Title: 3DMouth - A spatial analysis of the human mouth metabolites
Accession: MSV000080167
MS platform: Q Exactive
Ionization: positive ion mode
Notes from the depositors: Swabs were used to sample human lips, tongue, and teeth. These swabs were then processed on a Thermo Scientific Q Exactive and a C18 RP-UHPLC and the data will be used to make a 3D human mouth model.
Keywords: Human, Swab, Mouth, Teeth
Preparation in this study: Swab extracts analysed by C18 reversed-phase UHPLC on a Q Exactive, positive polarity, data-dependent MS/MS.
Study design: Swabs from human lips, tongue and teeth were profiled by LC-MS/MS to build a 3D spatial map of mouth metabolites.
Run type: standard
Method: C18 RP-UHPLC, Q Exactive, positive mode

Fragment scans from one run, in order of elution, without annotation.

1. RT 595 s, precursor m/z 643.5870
strong (>30%): 171.014
medium (5-30%): 98.985 153.005 155.021 172.017 391.310 577.488 643.592
weak (<5%): 85.103 101.022 153.054 199.010 259.889

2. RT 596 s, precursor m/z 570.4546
strong (>30%): 209.048
medium (5-30%): 210.052 211.048 293.142 461.329 547.439 548.441
weak (<5%): 91.058 211.066 294.143 462.332 549.440

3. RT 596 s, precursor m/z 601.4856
strong (>30%): 213.007 214.986 229.001 247.012 601.485
medium (5-30%): 197.015 198.991 214.007 215.989 230.005 230.980 231.002 232.996 248.016 248.995 267.090 281.105 283.263 297.100 311.294 447.349
weak (<5%): 231.020

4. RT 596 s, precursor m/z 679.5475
strong (>30%): 511.243 679.548
medium (5-30%): 399.117 439.203 455.180 495.264 512.246 607.393
weak (<5%): 343.056 344.064 383.143 400.128 447.352 456.185 496.276 513.244 551.328 552.332 567.303 568.324 663.455 664.470

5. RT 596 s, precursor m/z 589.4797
strong (>30%): 589.479
weak (<5%): 85.077 95.086 110.072 112.088 333.242 554.464 555.279 555.567

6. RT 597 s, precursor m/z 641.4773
strong (>30%): 171.014 641.477
medium (5-30%): 155.019 172.016 173.013 229.005 389.298 407.306 601.489
weak (<5%): 89.061 109.103 153.005 209.051 213.008 214.988 247.016 281.109 283.268 390.298 408.308 523.479 602.497

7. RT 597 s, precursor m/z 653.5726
strong (>30%): 171.014 185.030 653.572
medium (5-30%): 153.005 155.019 167.019 169.034 186.030 407.309
weak (<5%): 81.071 85.077 95.087 109.102 172.015 193.073 207.089 355.289 581.770

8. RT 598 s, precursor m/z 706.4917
strong (>30%): 383.140 439.203 495.266 496.271 551.327 607.390
medium (5-30%): 171.016 327.076 384.149 440.215 552.329 608.392 663.452 664.460
weak (<5%): 86.047 89.061 155.020 171.839 283.268 497.280 521.567 563.930

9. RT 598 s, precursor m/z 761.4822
strong (>30%): 761.482
weak (<5%): 91.059 99.093 101.072 168.059 249.732 302.067 445.901 626.943 633.911

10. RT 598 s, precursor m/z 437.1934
strong (>30%): 437.193
weak (<5%): 83.086 85.077 89.061 90.978 99.907 110.073 112.088 133.087 135.068 199.218 271.333 337.001 384.416

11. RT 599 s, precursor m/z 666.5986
strong (>30%): 171.014
medium (5-30%): 153.003 155.019 172.017 391.306 392.307 643.587 644.589
weak (<5%): 156.021 156.998 173.014 407.301

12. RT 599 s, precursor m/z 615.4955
strong (>30%): 615.494
weak (<5%): 81.071 85.077 95.087 109.103 120.980 148.965 214.238 229.004 236.910 247.016 301.947 311.259 364.859 391.436 409.430

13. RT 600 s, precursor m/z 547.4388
strong (>30%): 209.048
medium (5-30%): 210.052 293.141 461.331
weak (<5%): 85.077 91.058 95.086 211.048 294.147 462.342

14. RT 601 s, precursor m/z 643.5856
strong (>30%): 171.014
medium (5-30%): 153.005 155.021 172.017 173.012 391.312 392.316 523.481 545.463 602.492 643.584
weak (<5%): 90.991 220.173 524.487 603.499

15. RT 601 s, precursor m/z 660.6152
strong (>30%): 171.014 643.588
medium (5-30%): 153.005 155.021 172.017 391.306 392.309 644.591 645.606
weak (<5%): 173.013 407.307 625.587

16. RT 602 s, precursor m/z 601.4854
strong (>30%): 213.006 214.986 229.001 247.012 601.485
medium (5-30%): 197.015 198.991 214.007 215.989 230.002 230.980 231.019 232.996 248.012 248.995 267.090 281.110 283.089 283.268 297.100 299.079
weak (<5%): 447.346

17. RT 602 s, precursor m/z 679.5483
strong (>30%): 679.548
medium (5-30%): 495.265
weak (<5%): 125.830 171.017 383.147 399.127 424.977 439.211 455.183 496.277 511.241 512.259 515.858 551.329 607.392 608.407 663.466

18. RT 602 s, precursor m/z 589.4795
strong (>30%): 589.479
weak (<5%): 85.077 112.089 311.262 465.962

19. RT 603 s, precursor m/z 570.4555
strong (>30%): 209.048
medium (5-30%): 210.048 211.048 293.142 461.329 547.439 548.442
weak (<5%): 91.058 294.143 462.332 549.440

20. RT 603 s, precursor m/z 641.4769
strong (>30%): 171.014 641.477
medium (5-30%): 153.005 155.021 172.016 173.014 229.005 247.014 407.309 408.306 601.498
weak (<5%): 95.087 157.000 197.014 207.090 213.009 214.988 232.999 389.294 428.137 545.464 602.496

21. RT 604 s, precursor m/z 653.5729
strong (>30%): 171.014 185.030 653.571
medium (5-30%): 153.005 155.021 167.022 169.035 186.033 407.309
weak (<5%): 91.059 95.086 108.984 112.088 151.025 172.016 186.017 187.029 304.093 401.296 419.307 643.929

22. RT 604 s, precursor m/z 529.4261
strong (>30%): 209.048
medium (5-30%): 91.058 210.048 211.048 293.142 294.143 461.330
weak (<5%): 211.066 462.331

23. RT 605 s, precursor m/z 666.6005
strong (>30%): 171.014
medium (5-30%): 153.003 155.019 172.017 391.306 392.308 643.587 644.590
weak (<5%): 156.021 172.996 173.013 407.300

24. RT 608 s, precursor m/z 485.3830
strong (>30%): 171.014 185.030 485.384
medium (5-30%): 167.021 169.035 186.033
weak (<5%): 85.077 87.093 107.086 110.050 110.072 121.066 133.087 153.005 155.021 165.092 225.015 251.115 315.183 424.179 440.855

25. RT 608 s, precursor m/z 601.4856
strong (>30%): 213.007 214.986 229.001 247.012 601.485
medium (5-30%): 197.015 198.991 215.989 230.005 230.983 232.996 234.001 248.012 248.995 267.090 281.106 283.090 297.106
weak (<5%): 217.005 231.001 231.019 447.358

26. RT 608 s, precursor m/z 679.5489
strong (>30%): 679.548
medium (5-30%): 495.266
weak (<5%): 85.077 95.086 118.024 327.085 329.869 383.145 439.211 496.275 527.052 551.340 607.402 640.551 663.460 664.465

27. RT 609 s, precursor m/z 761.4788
strong (>30%): 761.483
weak (<5%): 85.077 91.059 99.093 101.072 107.875 167.057 171.015 173.858 247.021 300.066

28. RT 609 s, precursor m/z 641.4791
strong (>30%): 171.016 641.476
medium (5-30%): 155.021 172.016 173.013 229.004 389.297 601.498
weak (<5%): 81.071 89.061 153.005 157.003 178.000 214.989 233.000 247.014 407.308 408.194 408.308 409.304 469.181 602.502

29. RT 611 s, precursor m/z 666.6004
strong (>30%): 171.014
medium (5-30%): 153.003 155.019 172.017 391.305 392.307 643.587 644.590
weak (<5%): 137.009 157.001 172.996 173.013 407.301 645.591

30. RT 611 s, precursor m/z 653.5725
strong (>30%): 171.016 185.030 653.572
medium (5-30%): 153.006 155.021 167.022 169.034 186.032 407.306
weak (<5%): 95.087 97.103 112.088 151.026 172.016 187.029 207.090 352.381 378.979 419.310 517.496 537.130 585.624

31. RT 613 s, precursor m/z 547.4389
strong (>30%): 209.048
medium (5-30%): 210.052 211.048 293.142 461.338 462.339
weak (<5%): 85.077 91.058 294.146

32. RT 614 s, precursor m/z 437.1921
strong (>30%): 437.193
weak (<5%): 83.087 85.077 95.087 97.077 97.102 110.073 112.088 165.116 291.308 303.124

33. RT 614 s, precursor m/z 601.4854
strong (>30%): 213.006 214.986 229.001 247.012 601.485
medium (5-30%): 197.012 198.991 214.010 215.989 230.005 230.999 232.996 248.012 248.995 267.094 281.110 283.089 297.100
weak (<5%): 217.004 230.983 233.996 282.111

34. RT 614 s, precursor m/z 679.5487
strong (>30%): 679.548
medium (5-30%): 495.265
weak (<5%): 91.059 383.145 439.157 439.213 496.274 547.182 551.338 598.593 607.403

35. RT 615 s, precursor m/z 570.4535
strong (>30%): 209.048
medium (5-30%): 91.058 210.052 211.048 293.141 461.330 547.439 548.441
weak (<5%): 211.066 225.043 294.142 299.257 313.273 462.331 537.487 549.440

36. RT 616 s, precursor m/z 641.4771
strong (>30%): 171.014 641.477
medium (5-30%): 155.021 213.009 229.001 389.296 601.487
weak (<5%): 85.103 89.061 110.052 148.016 153.005 156.020 172.015 173.013 209.051 212.927 283.267 391.311 407.306 408.309 602.499

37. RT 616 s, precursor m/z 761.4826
strong (>30%): 761.484
weak (<5%): 80.030 91.059 110.072 299.066 301.065 381.338 586.204 671.531 713.048 717.534

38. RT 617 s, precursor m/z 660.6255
strong (>30%): 171.014
medium (5-30%): 153.006 155.019 172.016 173.014 255.236 283.263 391.305 392.315 643.587 644.591
weak (<5%): 407.308 447.352 614.558 615.560 645.598

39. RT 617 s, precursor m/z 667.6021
strong (>30%): 171.014
medium (5-30%): 153.005 155.019 172.016 173.013 391.305 392.308 643.588 644.589
weak (<5%): 156.021 157.018 172.996 393.305 407.302 447.356 645.586

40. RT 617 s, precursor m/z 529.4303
strong (>30%): 209.048
medium (5-30%): 91.058 210.052 211.048 293.142 294.143 461.329
weak (<5%): 211.066 225.043 462.331

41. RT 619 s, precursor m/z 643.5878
strong (>30%): 171.016 577.481
medium (5-30%): 90.978 98.985 153.005 155.021 172.016 173.013 199.010 229.005 391.311 602.497
weak (<5%): 90.948 134.082 156.020 252.170 327.233 353.884

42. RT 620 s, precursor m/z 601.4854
strong (>30%): 213.007 214.986 229.001 247.012 601.485
medium (5-30%): 197.012 198.991 214.007 215.986 230.005 230.980 231.019 232.996 233.997 248.012 248.995 267.090 281.106 283.084 297.101
weak (<5%): 217.005 447.346

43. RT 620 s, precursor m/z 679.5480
strong (>30%): 679.548
medium (5-30%): 495.265
weak (<5%): 294.087 339.226 365.673 439.211 493.010 496.277 530.435 549.532 551.339 551.604 552.339 575.062 607.402 619.476 663.457

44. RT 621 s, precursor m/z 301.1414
strong (>30%): 85.078 97.077 109.077 109.103 110.073 112.089 136.088 151.099 161.084 175.101 177.116 259.170 285.227
medium (5-30%): 95.062 95.087 111.093 122.073 124.088 134.073 149.083 150.104 163.099

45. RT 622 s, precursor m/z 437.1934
strong (>30%): 437.193
weak (<5%): 81.071 85.077 89.061 97.102 109.103 110.072 112.088 203.888 248.266 290.838

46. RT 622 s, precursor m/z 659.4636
strong (>30%): 171.014 643.587 659.463
medium (5-30%): 153.006 155.019 391.306 419.263 644.588
weak (<5%): 283.267 389.294 407.308 447.353

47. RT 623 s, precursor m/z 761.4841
strong (>30%): 761.483
weak (<5%): 91.059 267.182 636.534

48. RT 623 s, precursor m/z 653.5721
strong (>30%): 171.014 185.030 653.572
medium (5-30%): 153.005 155.021 167.021 169.035 186.033 619.489
weak (<5%): 132.944 169.021 170.037 172.016 179.057 233.191 235.061 251.115 311.297 356.320 407.305 620.482 637.562

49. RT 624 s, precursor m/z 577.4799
strong (>30%): 577.479
medium (5-30%): 85.077
weak (<5%): 83.087 85.103 88.109 226.071 254.968 255.002 299.263 321.246

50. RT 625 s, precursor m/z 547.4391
strong (>30%): 209.048
medium (5-30%): 210.052 293.142 294.148 461.338 462.339
weak (<5%): 91.059 211.047

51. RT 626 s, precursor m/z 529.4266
strong (>30%): 209.048
medium (5-30%): 91.058 210.052 211.048 293.142 461.329
weak (<5%): 211.066 294.143 462.332

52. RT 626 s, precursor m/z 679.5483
strong (>30%): 679.548
medium (5-30%): 495.267
weak (<5%): 85.077 253.903 277.761 296.854 383.147 439.212 440.215 496.274 551.336 607.405 663.458 664.463

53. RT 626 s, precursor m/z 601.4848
strong (>30%): 213.006 214.986 229.001 247.012 601.485
medium (5-30%): 197.012 198.991 214.010 215.986 230.005 230.980 231.018 232.996 234.000 248.012 248.995 267.090 281.105 283.089 297.100
weak (<5%): 198.015 231.001

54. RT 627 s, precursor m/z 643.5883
strong (>30%): 171.014
medium (5-30%): 85.077 98.986 153.005 155.021 172.015 199.009 391.312 577.492 643.591
weak (<5%): 155.877 172.811 432.841

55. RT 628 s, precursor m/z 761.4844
strong (>30%): 761.482
weak (<5%): 91.058 94.919 101.073 239.990 299.063 301.063 539.231 707.900

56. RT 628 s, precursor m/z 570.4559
strong (>30%): 209.048
medium (5-30%): 210.048 211.048 293.142 294.148 461.329 547.439 548.441
weak (<5%): 91.058 209.021 211.066 225.047 462.331 463.335 549.440

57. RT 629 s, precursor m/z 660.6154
strong (>30%): 171.014
medium (5-30%): 153.003 155.019 172.017 283.263 391.305 392.315 643.588 644.591 645.604
weak (<5%): 284.271 311.298

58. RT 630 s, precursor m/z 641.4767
strong (>30%): 171.014 641.477
medium (5-30%): 155.021 173.013 229.001 601.486
weak (<5%): 95.087 97.102 153.004 158.996 172.016 197.015 213.009 214.987 247.014 283.265 284.269 389.296 391.308 403.072 407.306 545.468

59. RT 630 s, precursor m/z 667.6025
strong (>30%): 171.014
medium (5-30%): 153.003 155.019 172.016 173.013 391.305 392.308 643.587 644.589
weak (<5%): 156.019 172.996 393.305 407.309 447.357 645.591

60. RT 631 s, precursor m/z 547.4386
strong (>30%): 209.052
medium (5-30%): 210.052 211.049 293.148 294.149 461.340 462.343
weak (<5%): 193.017 227.025
